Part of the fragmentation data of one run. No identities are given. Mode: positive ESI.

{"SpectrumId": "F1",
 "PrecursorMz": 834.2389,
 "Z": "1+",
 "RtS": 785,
 "ions": {"91.0568": 33, "167.0548": 58, "239.0941": 88, "299.0604": 100, "300.0611": 36, "301.0580": 41, "355.0685": 74, "356.0691": 35, "357.0669": 50, "359.0273": 41}}

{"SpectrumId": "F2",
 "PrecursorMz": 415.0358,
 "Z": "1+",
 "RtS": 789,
 "ions": {"73.0464": 3, "91.0567": 49, "114.0726": 18, "119.0849": 11, "326.9633": 6, "344.9747": 100, "357.1452": 3, "362.9839": 8, "367.9913": 10, "415.0336": 29}}

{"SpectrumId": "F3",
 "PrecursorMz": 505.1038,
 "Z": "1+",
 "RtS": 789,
 "ions": {"91.0568": 33, "149.0444": 20, "167.0549": 100, "169.0511": 23, "239.0940": 20, "299.0608": 68, "300.0610": 33, "301.0584": 91, "346.9727": 45, "361.0251": 27}}

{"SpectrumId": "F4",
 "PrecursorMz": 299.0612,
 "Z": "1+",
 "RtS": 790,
 "ions": {"58.0503": 3, "71.0749": 3, "76.8714": 3, "179.8445": 4, "232.7882": 3, "282.2781": 100}}

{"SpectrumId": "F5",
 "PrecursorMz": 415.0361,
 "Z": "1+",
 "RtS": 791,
 "ions": {"91.0568": 52, "114.0728": 17, "119.0849": 13, "326.9645": 5, "344.9749": 100, "357.1466": 5, "362.9855": 9, "367.9906": 11, "378.3903": 3, "415.0327": 25}}

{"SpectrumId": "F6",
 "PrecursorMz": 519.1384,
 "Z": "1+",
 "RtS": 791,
 "ions": {"152.8207": 4, "167.0549": 16, "239.0956": 8, "281.2941": 100, "299.0604": 48, "344.9739": 15, "346.0770": 4, "359.0289": 7, "395.8434": 4, "446.7216": 4}}

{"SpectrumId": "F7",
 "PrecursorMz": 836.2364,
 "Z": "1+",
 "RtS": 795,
 "ions": {"167.0549": 83, "239.0942": 100, "240.0951": 48, "241.0910": 66, "299.0607": 85, "300.0610": 70, "301.0582": 92, "355.0677": 49, "357.0666": 88, "361.0252": 53}}

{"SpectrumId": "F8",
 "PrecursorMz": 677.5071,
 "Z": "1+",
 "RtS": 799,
 "ions": {"150.8127": 1, "194.9154": 1, "222.0224": 2, "386.6655": 2, "435.2811": 40, "449.3005": 3, "454.2212": 1, "647.4770": 1, "659.5024": 3, "677.5117": 100}}

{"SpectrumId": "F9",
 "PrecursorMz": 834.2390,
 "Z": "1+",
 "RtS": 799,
 "ions": {"167.0548": 60, "225.0421": 27, "239.0940": 83, "299.0604": 100, "300.0609": 40, "301.0583": 38, "355.0684": 77, "356.0688": 34, "357.0663": 53, "359.0269": 39}}

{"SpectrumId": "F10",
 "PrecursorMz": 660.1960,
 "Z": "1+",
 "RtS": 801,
 "ions": {"91.0568": 30, "93.0360": 66, "116.0518": 20, "167.0547": 96, "169.0339": 26, "283.0293": 100, "299.0603": 58, "301.0397": 60, "344.9749": 94, "415.0347": 52}}

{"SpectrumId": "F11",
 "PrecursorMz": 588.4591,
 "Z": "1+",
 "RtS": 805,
 "ions": {"117.1267": 1, "147.1229": 1, "174.8168": 1, "323.7529": 1, "337.2200": 1, "348.2494": 20, "495.8857": 1, "535.0380": 1, "588.4642": 100}}

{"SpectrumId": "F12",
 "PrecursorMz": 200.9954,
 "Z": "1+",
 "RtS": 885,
 "ions": {"131.9738": 39, "136.9524": 40, "149.9838": 63, "159.9683": 45, "173.0011": 18, "177.0690": 25, "177.9559": 37, "177.9790": 100, "195.9652": 25, "200.9957": 24}}

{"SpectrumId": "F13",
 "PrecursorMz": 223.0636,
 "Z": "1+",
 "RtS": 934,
 "ions": {"99.9518": 6, "147.0975": 6, "149.0953": 6, "163.0746": 12, "163.1103": 8, "177.0901": 11, "177.1258": 7, "205.1223": 9, "207.0322": 6, "223.0618": 100}}

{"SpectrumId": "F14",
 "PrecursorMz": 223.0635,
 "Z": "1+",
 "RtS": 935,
 "ions": {"83.0483": 7, "149.0966": 10, "163.0390": 12, "163.0757": 19, "177.0543": 7, "177.0910": 13, "190.2349": 6, "205.0860": 7, "205.1224": 14, "223.0611": 100}}

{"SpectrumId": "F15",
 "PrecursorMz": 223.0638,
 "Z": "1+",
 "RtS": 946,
 "ions": {"149.0961": 9, "163.0744": 9, "163.1106": 9, "177.0909": 12, "181.0856": 7, "191.0697": 5, "205.0852": 9, "207.0327": 12, "217.0637": 6, "223.0620": 100}}

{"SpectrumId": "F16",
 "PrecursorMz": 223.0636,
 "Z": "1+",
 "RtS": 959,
 "ions": {"99.0065": 5, "149.0951": 8, "163.0745": 11, "163.1098": 8, "177.0890": 7, "181.0860": 6, "195.0784": 5, "205.0851": 6, "207.0305": 8, "223.0623": 100}}

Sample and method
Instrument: LTQ Orbitrap Elite
Preparation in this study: Seawater dissolved organic matter extracted by PPL solid-phase extraction; DDA LC-MS/MS in positive mode on an LTQ Orbitrap Elite.
Run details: run type: standard; method: positive mode DDA LC-MS/MS, LTQ Orbitrap Elite
Study: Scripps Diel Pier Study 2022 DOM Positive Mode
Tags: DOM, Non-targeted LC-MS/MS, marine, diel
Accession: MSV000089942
